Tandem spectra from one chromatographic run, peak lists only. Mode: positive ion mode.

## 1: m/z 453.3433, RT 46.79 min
435.4091:100 102.1010:35 210.1490:20 209.1131:20 226.2171:10 336.0901:9 276.7800:9 326.3051:8 187.1040:7 85.0321:6 409.0240:6 343.3990:5 351.1790:5 436.5260:5

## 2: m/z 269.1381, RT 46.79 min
99.0840:100 99.9250:52 56.9300:45 54.9040:34 227.9220:18 70.9120:14 158.0560:11 210.1161:10 55.9731:9 69.0470:9 82.9960:8 108.9831:8 153.9031:8 81.0281:8

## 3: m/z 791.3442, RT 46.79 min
184.0870:100 315.2301:69 102.1141:34 775.3691:28 86.0510:10 521.6511:10 549.6100:6 146.9231:6 121.0830:6 632.0670:5 144.9170:5 713.8940:5 553.8980:5 647.3820:5

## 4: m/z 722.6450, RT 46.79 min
74.0450:100 88.1190:60 183.9650:16 101.9990:16 598.3260:12 185.0440:8 704.4960:8 364.4141:7 684.6141:6 492.2530:5 308.2821:5 589.4291:5 85.0980:5 561.4590:4

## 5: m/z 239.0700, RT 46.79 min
221.1170:100 90.9840:48 73.0340:32 56.9981:31 89.0370:31 105.1220:30 102.0760:21 123.1480:15 58.9390:14 95.0871:13 133.1060:13 121.1151:13 179.0161:11 183.1540:11

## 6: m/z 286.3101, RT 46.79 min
56.9571:100 84.9951:50 110.9980:31 97.1350:30 269.9860:28 71.0110:26 69.0041:23 225.9311:20 240.0271:20 152.9230:20 243.9550:17 135.0260:17 161.1300:16 268.1521:15

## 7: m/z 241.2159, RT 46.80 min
56.9590:100 83.0900:76 104.9141:72 69.0900:51 95.0200:49 222.9410:47 111.1180:34 114.0880:34 54.9740:33 195.1551:32 212.9370:30 80.9270:29 97.0340:28 199.1150:24

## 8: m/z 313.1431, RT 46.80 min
139.0690:100 203.0690:94 90.9970:75 54.9491:63 226.1100:59 148.9910:58 121.0680:56 57.0801:46 92.0451:45 80.9901:42 149.9660:21 93.0190:21 151.0200:19 255.0991:18

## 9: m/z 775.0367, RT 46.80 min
315.2961:100 314.3020:73 509.9220:36 467.7921:29 715.0010:25 542.0910:16 425.8920:14 482.8671:14 513.7811:14 577.9611:13 604.9901:13 524.8930:13 514.7731:11 315.7340:8

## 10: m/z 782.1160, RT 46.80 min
184.0990:100 88.0841:20 185.0331:16 553.8901:6 585.8591:6 86.0540:6 525.7480:3 469.8900:3 584.9761:2 511.9520:2 590.1411:2

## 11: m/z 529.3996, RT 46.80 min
183.9991:100 104.0500:61 511.2440:11 511.5800:9 86.0690:6 60.0580:5 71.0380:4 258.2061:4 411.0310:3 86.9601:3 184.9371:3 452.2061:3 388.9560:2 304.7400:2

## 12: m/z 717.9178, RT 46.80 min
512.8270:100 523.9200:65 470.9070:63 386.8450:57 495.8840:38 580.9410:35 516.7730:30 539.0050:26 400.6931:25 485.9780:25 424.8070:25 608.0890:24 525.8670:23 427.7120:21

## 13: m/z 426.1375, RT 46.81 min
355.7290:100 101.0420:19 229.0960:11 384.0450:10 271.1820:4 349.1430:4 184.1860:3 56.9631:3 71.0130:2 408.0700:2 325.8231:2 370.0121:2 142.1610:2 58.9440:2

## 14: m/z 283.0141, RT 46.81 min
142.0591:100 88.0991:37 54.9321:10

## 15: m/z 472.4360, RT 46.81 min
88.0780:100 102.0981:98 472.4320:69 356.7010:46 374.7711:29 430.8080:26 402.9450:23 384.7460:21 230.9641:18 305.1910:17 371.7930:16 199.1590:15 409.3370:14 141.0410:13

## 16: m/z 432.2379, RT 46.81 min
119.1411:100 135.1110:30 166.9960:10 98.8891:8 362.0821:7 346.0861:7 89.0730:5 355.1681:4 415.3500:4 132.9370:4 360.9170:4 90.9880:4 85.0611:4 56.9280:3

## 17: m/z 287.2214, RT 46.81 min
99.0920:100 69.0431:34 111.0401:25 81.1050:21 135.0591:16 123.1180:15 54.9940:15 175.0361:15 171.0581:14 73.0450:13 106.9870:13 269.2070:13 70.9881:12 161.1450:12

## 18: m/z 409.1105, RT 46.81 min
229.0800:100 271.0500:57 352.7250:23 307.1370:20 68.9740:18 95.0260:17 109.0540:17 356.9420:17 56.9570:17 356.4390:16 353.2920:16 85.0631:14 382.9150:13 335.1470:12

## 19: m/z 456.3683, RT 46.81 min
74.0861:100 231.0870:61 356.6650:56 386.8980:44 358.8921:44 414.1660:32 88.0540:29 84.9951:29 277.0181:29 357.0300:28 102.9501:26 439.4331:25 414.8781:21 131.0240:20

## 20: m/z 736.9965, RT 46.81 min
552.9110:100 468.9080:92 658.6700:47 510.8740:47 88.0900:47 619.7990:43 659.0540:36 737.0020:32 356.8841:20 511.3360:18 495.7870:17 480.8020:16 616.8730:15 384.9910:15

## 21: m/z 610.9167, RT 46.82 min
356.0230:100 354.9441:62 510.8360:35 426.8740:20 300.0270:20 220.9211:18 285.1200:14 542.9170:13 472.7521:13 384.7440:11 299.3490:11 286.1170:10 469.0080:10 515.0040:10

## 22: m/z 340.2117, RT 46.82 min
56.9451:100 210.1900:46 227.1980:44 100.0771:36 220.9631:32 83.0720:31 165.0090:27 150.9480:26 182.0260:26 111.0890:26 248.9280:26 69.0300:25 209.1050:24 295.1530:24

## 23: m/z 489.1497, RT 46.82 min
105.0090:100 418.9581:68 411.0840:62 74.0550:50 123.0110:47 101.9341:24 401.1030:22 328.2970:19 419.4731:17 81.0330:15 327.3040:14 471.0891:12 371.2450:12 417.8430:12

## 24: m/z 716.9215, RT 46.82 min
511.9791:100 469.8380:87 385.7420:82 606.9310:79 580.0031:54 428.0320:49 468.7411:45 515.8680:41 384.6630:40 543.8470:39 511.0390:39 426.8611:35 442.8040:35 484.8670:32

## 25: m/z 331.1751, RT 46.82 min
98.9870:100 71.0381:10 57.0040:10 176.9550:7 91.0111:7 54.8930:7 73.0220:6 313.2820:6 81.0640:6 85.1030:6 95.0620:5 148.9840:5 171.0001:5 123.0560:4

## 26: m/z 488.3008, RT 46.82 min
327.2960:100 119.0550:99 102.0721:67 326.9010:42 59.9260:38 452.1631:38 127.0520:33 371.8990:30 347.2941:24 88.8841:23 352.2440:22 148.8921:20 254.8730:16 335.8010:15

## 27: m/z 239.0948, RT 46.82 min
222.0461:100 211.9500:43 89.0070:23 73.0400:23 180.0330:22 101.9630:22 95.0891:20 83.0560:16 195.0330:15 169.9220:15 150.1710:14 111.1521:14 109.9860:13 74.0490:13

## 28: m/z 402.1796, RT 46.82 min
226.0500:100 225.0100:78 296.0591:71 239.9530:69 222.1200:51 300.0490:33 238.9491:32 221.1040:30 167.0290:23 148.9840:23 295.0531:21 100.1020:19 185.0650:19 314.1050:17

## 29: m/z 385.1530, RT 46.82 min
226.9510:100 225.0580:60 358.7720:43 223.0480:32 149.0330:32 300.9301:32 226.0470:30 167.0160:28 239.0790:28 240.9790:23 73.0130:23 221.0790:22 169.0631:17 91.0331:15

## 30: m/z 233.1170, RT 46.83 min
56.9061:100 177.1980:77 163.0120:46 191.1051:43 215.0771:41 121.0830:40 68.9790:33 175.0511:33 58.9250:30 145.0521:30 133.0921:29 80.9630:27 105.0310:26 107.0370:22

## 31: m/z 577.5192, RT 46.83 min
83.1040:100 81.0650:77 69.0060:62 85.0540:59 97.0740:58 71.0551:56 265.1971:55 66.9440:54 135.1461:48 121.0710:42 123.0740:38 111.0640:36 239.1910:33 151.0630:21

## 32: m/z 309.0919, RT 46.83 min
58.9741:100 123.0560:29 56.9511:17 116.9611:5 291.1911:5 212.9210:4 109.0120:4 81.0310:4 147.0771:3 121.1400:3 175.0170:2 71.0190:2 119.0471:2 281.1590:2

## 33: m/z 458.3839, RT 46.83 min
308.3520:100 127.0950:84 88.0510:65 203.2090:54 102.1380:47 181.1720:24 185.1060:23 199.1191:20 315.1481:16 71.0351:13 180.8360:13 216.8630:11 164.9160:11 175.0770:11

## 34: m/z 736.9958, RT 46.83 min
551.9731:100 509.8820:60 383.9610:48 425.7930:48 620.8070:37 87.9601:35 468.0890:33 657.7281:29 615.6110:28 524.3201:28 314.3600:26 619.0870:24 539.1780:24 467.7710:24

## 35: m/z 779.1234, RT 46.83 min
719.0560:100 581.8960:88 88.1030:80 513.9120:67 428.6741:54 779.1220:48 412.9730:48 609.0690:40 529.7230:38 737.1480:35 545.8360:34 522.8260:32 472.1620:30 524.7000:29

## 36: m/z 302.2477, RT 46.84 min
99.0320:100 54.9731:11 213.1040:10 57.0101:5 141.0000:5 123.0721:4 163.0480:4 102.1021:3 125.0060:2 95.0280:2

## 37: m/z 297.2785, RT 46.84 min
227.0410:100 225.0190:29 57.0231:24 54.9450:22 91.0530:21 81.0160:20 73.0580:19 226.1060:15 283.0140:14 97.1180:13 68.9850:12 229.0730:9 95.0691:8 84.9840:8

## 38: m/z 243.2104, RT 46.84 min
109.1170:100 113.0600:76 56.9430:74 173.0560:67 102.0750:56 80.9820:52 187.1121:48 120.9920:45 95.0780:45 71.0891:41 98.9360:36 105.0010:36 215.0440:35 148.9551:30

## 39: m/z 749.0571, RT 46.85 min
88.0281:100 102.1210:27 273.3060:11 620.0350:11 509.6780:10 603.9350:10 373.2740:9 228.9920:9 537.8360:9 384.8300:8 494.9290:8 398.7071:8 722.2861:7 548.1021:7

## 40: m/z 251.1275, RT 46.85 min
58.9581:100 148.9660:21 99.0520:19 56.9650:13 119.9771:9 95.0161:9 233.0161:7 153.1800:5 176.9820:4 195.1080:4 163.1440:4 117.0771:4 107.1350:4 209.0121:3

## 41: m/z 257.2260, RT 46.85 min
57.0240:100 147.0960:51 108.0201:50 70.9760:50 201.1670:43 149.0470:40 94.9810:39 161.0970:38 121.1190:37 81.0580:34 109.1050:31 142.1161:30 173.0760:30 85.0420:29

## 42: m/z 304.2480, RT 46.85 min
111.0400:100 69.0411:44 112.9710:21 99.0441:13 215.2640:7 262.3051:5 87.9350:4 107.0800:4 286.0791:4 199.0700:4 81.1170:3 83.0400:3 116.8920:3 90.9161:3

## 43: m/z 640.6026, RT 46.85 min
369.3061:100 605.3820:26 622.5851:19 605.8280:17 369.7720:16 160.9781:14 173.0530:13 135.1270:11 147.1160:11 299.0831:9 542.9301:9 303.3400:9 109.0300:9 174.9880:9

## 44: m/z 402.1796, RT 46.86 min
227.0260:100 227.9710:85 225.0040:57 298.0911:49 148.9821:44 363.0320:35 226.0971:33 240.8901:32 56.9430:32 71.0310:31 285.1310:30 224.0410:27 228.9130:24 239.1390:23

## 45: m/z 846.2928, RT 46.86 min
225.0450:100 238.9521:92 184.0630:76 369.0251:76 295.0820:76 286.2750:72 299.0740:62 573.5400:61 149.0621:55 575.6080:51 221.0381:47 549.5901:25 356.8941:24 547.4171:23

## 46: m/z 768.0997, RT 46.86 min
184.1550:100 552.9681:44 73.9310:14 88.0931:12 627.6251:12 340.9520:11 102.1050:11 443.2550:10 202.0930:9 525.9270:9 510.9881:9 527.1700:9 622.0310:8 567.2680:8

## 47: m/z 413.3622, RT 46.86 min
102.0920:100 110.9851:41 357.4410:40 357.7860:40 85.1070:33 300.9601:24 355.9771:21 370.8730:21 56.9771:20 129.0090:19 101.0710:17 355.2541:16 70.9930:15 385.7961:14

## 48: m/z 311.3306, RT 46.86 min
239.0331:100 221.0480:72 224.9731:41 72.9890:21 90.9650:15 56.9851:10 226.9590:7 68.9881:5 238.1401:4 97.0020:4 111.1070:4 81.0320:4 71.0080:3 85.0430:3

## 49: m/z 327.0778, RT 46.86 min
239.1091:100 221.0280:69 225.0260:26 98.9930:21 233.9710:16 57.0171:9 227.0590:7 154.1450:7 72.9160:7 169.0350:5 111.0551:5 102.1080:5 230.0361:4 148.9971:4

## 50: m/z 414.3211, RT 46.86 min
102.0970:100 308.2641:42 88.0880:26 74.0411:19 59.9660:17 56.9431:12 356.8541:9 295.0520:9 359.1141:8 176.0700:8 84.9721:6 285.0961:6 129.1500:6 379.2480:6

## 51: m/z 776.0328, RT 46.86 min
510.9210:100 426.8061:70 542.9160:63 468.9060:59 514.8651:51 578.9871:50 606.0001:47 715.9850:44 441.7560:36 483.8491:27 591.9520:23 526.8850:21 385.0110:19 356.6600:18

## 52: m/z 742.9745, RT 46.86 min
537.9230:100 619.9860:96 495.8520:64 510.9101:55 453.7041:43 524.9730:29 184.0140:28 700.9590:23 411.7420:20 426.9750:19 536.7900:18 383.7550:16 482.8581:16 468.8230:15

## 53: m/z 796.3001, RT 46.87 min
184.0531:100 552.9660:28 584.9240:18 185.0380:10 511.0310:9 523.5420:8 524.8930:7 468.8170:6 737.3931:4 525.7570:4 357.0140:4 102.9650:4 483.7110:4 384.7130:3

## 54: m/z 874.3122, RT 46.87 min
314.3251:100 577.5700:55 601.6180:54 575.5571:23 603.5320:15 265.1450:10 95.0910:9 97.0350:7 148.9741:6 553.5820:5 716.7731:5 107.0280:5 573.0341:4 244.1010:4

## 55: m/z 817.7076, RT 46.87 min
184.0650:100 185.0790:25 186.0480:16 510.9561:12 480.0800:10 552.9350:8 104.0670:7 758.4641:7 799.9300:7 405.0760:6 518.9670:6 426.9550:5 551.2310:5 620.9710:5

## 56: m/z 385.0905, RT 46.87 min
356.7550:100 225.0130:97 239.0620:46 221.0641:39 299.0520:26 149.0000:21 73.0561:17 167.0480:15 295.1270:13 227.0240:13 91.0210:13 99.0740:9 281.0820:5 313.0760:4

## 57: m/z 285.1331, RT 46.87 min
268.9600:100 98.9850:54 56.9491:42 142.0690:37 143.1100:36 71.0530:29 88.0620:29 63.0311:25 95.0050:23 109.0620:19 89.0180:19 54.9800:19 85.0140:17 81.0580:16

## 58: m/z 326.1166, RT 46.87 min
242.0190:100 58.9280:49 88.1200:19 284.1310:14 121.0390:10 88.9940:9 71.0400:9 183.0240:8 165.1290:8 117.0321:6 175.1171:5 170.0901:4 266.1141:4 98.9620:4

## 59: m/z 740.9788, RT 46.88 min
184.0280:100 617.8710:86 493.9171:49 535.7401:49 466.8300:34 508.8511:25 480.8910:22 424.7640:21 523.0121:20 618.9120:20 419.7581:17 588.1050:17 545.2660:15 698.9601:15

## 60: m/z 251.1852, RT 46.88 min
59.0551:100 235.1651:99 223.9351:78 56.9560:62 196.1190:54 233.9010:52 234.2450:41 59.9700:34 102.0350:32 148.8871:30 101.0790:26 206.1570:24 154.0820:21 210.1031:19

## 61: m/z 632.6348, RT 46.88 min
264.3110:100 550.9720:30 382.8630:27 508.9110:25 424.7170:24 354.7251:20 466.7720:18 523.7560:15 282.2770:14 453.8820:10 425.0881:10 440.7270:9 398.8130:9 522.8981:9

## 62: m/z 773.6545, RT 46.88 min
184.0500:100 508.9320:21 540.9870:18 512.8350:17 603.9420:13 185.1250:13 714.0900:12 466.8770:11 649.5210:10 576.8580:9 439.8310:8 589.9620:8 481.7521:7 382.7550:6

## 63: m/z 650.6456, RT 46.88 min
264.2950:100 550.7701:65 523.8801:65 466.8611:49 508.8820:42 481.9410:34 551.2210:32 424.6831:29 397.2790:26 582.8410:26 382.7260:25 632.7740:23 524.4490:20 440.0291:19

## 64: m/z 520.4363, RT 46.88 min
184.0820:100 102.1290:96 104.0691:38 88.0610:25 502.4770:18 264.2980:12 222.0871:8 86.0600:7 460.2620:6 381.8830:6 159.8131:6 299.0010:6 85.0660:5 511.3980:5

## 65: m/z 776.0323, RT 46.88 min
512.9070:100 544.8090:65 428.7490:53 580.9351:51 516.8030:47 102.0390:45 718.1960:42 717.8730:42 470.6521:42 471.0290:40 485.9380:34 566.7160:33 511.9890:30 443.7760:29

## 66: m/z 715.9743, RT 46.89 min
510.9640:100 384.7220:92 468.8240:86 578.9960:77 427.0740:50 426.7250:48 606.0200:48 356.8410:46 483.8460:44 514.7460:35 399.7200:31 592.0060:29 441.9720:22 543.1420:21

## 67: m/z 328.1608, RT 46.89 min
239.0780:100 221.0130:98 225.0090:36 98.9290:15 72.9960:10 102.0790:9 234.0990:9 56.9770:9 88.0410:7 91.0551:6 232.9681:6 228.9530:6 244.0570:5 226.9060:5

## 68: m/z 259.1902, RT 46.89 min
123.0930:100 147.1380:85 175.0550:79 94.9880:50 133.1470:49 128.9771:48 189.0440:47 121.1340:40 68.9770:39 241.1040:39 56.9040:36 109.0680:31 54.9780:28 216.8860:26

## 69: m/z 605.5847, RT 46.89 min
605.5861:100 346.3770:36 299.2621:28 570.5941:24 95.1090:20 81.0490:16 97.0660:15 83.0861:13 69.0630:11 265.2360:10 123.1160:10 71.0230:10 85.0910:9 121.0891:8

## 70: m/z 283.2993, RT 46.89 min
142.0551:100 88.0641:37 54.9051:10

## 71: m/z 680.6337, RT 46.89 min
607.4150:100 551.4190:86 495.2450:66 662.4830:46 557.0050:38 663.5910:32 472.8000:28 551.1130:25 663.2780:23 312.1230:19 558.0870:18 644.5901:17 514.9171:17 530.0010:17

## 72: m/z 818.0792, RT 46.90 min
553.0620:100 184.0740:69 428.8921:39 299.0061:34 495.8271:31 537.7410:26 526.8091:26 383.7440:26 539.8831:26 185.0291:26 356.8271:25 481.4160:21 468.7200:19 280.9660:17

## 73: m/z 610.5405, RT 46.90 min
610.5450:100 355.0891:61 239.0311:22 575.4991:16 298.8600:16 339.1770:15 220.9821:14 337.2101:12 299.3051:10 285.1220:9 511.1581:9 311.3090:8 71.0201:8 88.0121:7

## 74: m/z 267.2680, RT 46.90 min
56.9851:100 109.0500:31 98.8990:31 69.0301:24 123.0450:23 225.2010:22 169.1691:18 110.9970:18 151.1820:18 119.0690:16 95.0190:16 97.0871:16 165.0560:15 71.0390:14

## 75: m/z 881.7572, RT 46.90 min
579.6161:100 184.0740:85 599.4260:71 604.6431:70 306.0351:55 625.5651:53 202.0320:45 125.0560:40 822.5810:38 608.4990:38 819.4040:38 123.1480:34 580.4951:34 119.1260:34

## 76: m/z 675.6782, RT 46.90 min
369.3090:100 551.9700:82 509.8990:54 467.8860:52 524.8790:43 383.7640:38 425.8510:37 355.8370:23 184.0051:23 440.7560:21 482.7320:19 399.7401:18 675.6860:12 424.9980:11

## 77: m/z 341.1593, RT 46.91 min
73.0210:100 99.0041:97 91.0441:83 324.9900:42 57.0420:21 54.9880:18 70.9840:13 109.1290:11 81.0270:10 95.0680:9 323.0480:6 69.0930:6 85.0960:6 83.0250:5

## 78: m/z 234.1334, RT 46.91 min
217.1700:100 173.0210:81 155.1270:63 111.1510:51 44.9020:25 147.0180:20 129.0950:16 89.0270:16 82.9860:15 100.9921:14 54.9420:13 56.9261:12 98.9140:9 216.7900:8

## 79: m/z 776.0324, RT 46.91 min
581.9350:100 545.9720:90 513.8911:85 719.0450:54 472.0050:30 609.0180:29 428.7891:29 470.7271:27 429.7900:23 517.7321:22 444.9070:22 556.0601:21 88.0511:19 386.7940:18

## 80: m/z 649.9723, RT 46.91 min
550.0350:100 465.7340:49 483.8020:40 441.8201:19 582.0710:19 507.8441:18 497.9240:16 525.7440:16 381.8710:14 353.6530:13 540.0250:13 399.9640:13 522.9501:12 508.2110:12

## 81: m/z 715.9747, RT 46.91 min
511.9280:100 427.8550:88 469.8320:66 515.8190:61 385.6860:61 606.9661:61 384.8250:42 579.8400:42 543.9310:40 442.8550:39 522.7590:35 426.8830:33 580.1680:29 564.9171:28

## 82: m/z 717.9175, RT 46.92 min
514.9210:100 430.7371:98 513.9120:75 525.7830:69 539.8931:62 403.7060:61 471.8881:60 388.8470:59 609.9400:58 486.9420:58 184.1790:56 88.0280:55 386.7851:52 540.8490:49

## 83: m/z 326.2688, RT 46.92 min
241.9021:100 58.9160:23 121.0210:10 56.9860:9 284.0170:7 182.8741:5 224.0811:4 209.8861:4 89.0251:4 291.1801:3 308.1010:3 115.0390:2 117.0850:2

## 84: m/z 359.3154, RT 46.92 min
98.9850:100 100.0431:36 270.1080:13 54.9210:7 72.9840:5 340.9210:4 269.0150:3 91.0160:3 83.0740:3 97.1070:3 56.9850:3 226.0901:2

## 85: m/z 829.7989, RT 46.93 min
570.5780:100 523.5560:29 184.1200:12 95.1041:4 86.0280:3 272.3160:3 81.0540:3 569.5250:3 87.9961:3 83.1000:3 556.6290:3 225.1870:3 646.5210:2 109.1191:2

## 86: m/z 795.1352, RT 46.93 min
102.1200:100 184.1560:15 551.9560:12 584.0510:6 425.7141:5 509.8930:5 556.9550:5 411.7200:5 397.9720:4 552.7460:4 716.9811:4 524.6190:3 123.0741:3 597.8660:3

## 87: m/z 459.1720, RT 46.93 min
224.9440:100 226.0410:94 149.0030:68 240.0690:59 167.0030:56 299.9360:56 238.9681:39 221.0090:36 298.9560:36 300.2930:33 158.9440:32 239.2950:31 222.0310:28 383.3080:27

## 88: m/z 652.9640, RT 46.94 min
556.0010:100 587.9590:69 472.0320:58 513.8990:40 531.8011:35 553.9080:28 532.2111:26 487.0531:26 486.0640:25 528.7690:22 529.7841:21 428.6831:20 514.5690:20 572.0560:19

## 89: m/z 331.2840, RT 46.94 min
98.9930:100 117.0640:11 56.9350:10 91.0061:8 95.0220:7 73.1061:7 83.0501:7 71.0601:7 81.0730:7 85.0590:7 109.0470:6 257.0140:5 164.9871:4 148.9771:4

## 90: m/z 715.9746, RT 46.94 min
509.9301:100 383.7581:93 425.7420:83 467.9341:70 577.9000:57 604.9490:48 513.7780:40 541.8590:34 355.7501:31 482.8850:30 399.7310:21 591.0001:21 440.7910:19 398.6950:19

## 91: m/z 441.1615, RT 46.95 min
99.0090:100 352.0951:37 356.6900:18 109.0830:7 102.1341:6 370.9120:6 381.2840:5 181.0691:4 88.0760:4 300.9771:3 265.0590:3 357.2830:3 83.0091:3 135.1760:2

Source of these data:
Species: Homo sapiens
Acquired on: Orbitrap Eclipse
Preparation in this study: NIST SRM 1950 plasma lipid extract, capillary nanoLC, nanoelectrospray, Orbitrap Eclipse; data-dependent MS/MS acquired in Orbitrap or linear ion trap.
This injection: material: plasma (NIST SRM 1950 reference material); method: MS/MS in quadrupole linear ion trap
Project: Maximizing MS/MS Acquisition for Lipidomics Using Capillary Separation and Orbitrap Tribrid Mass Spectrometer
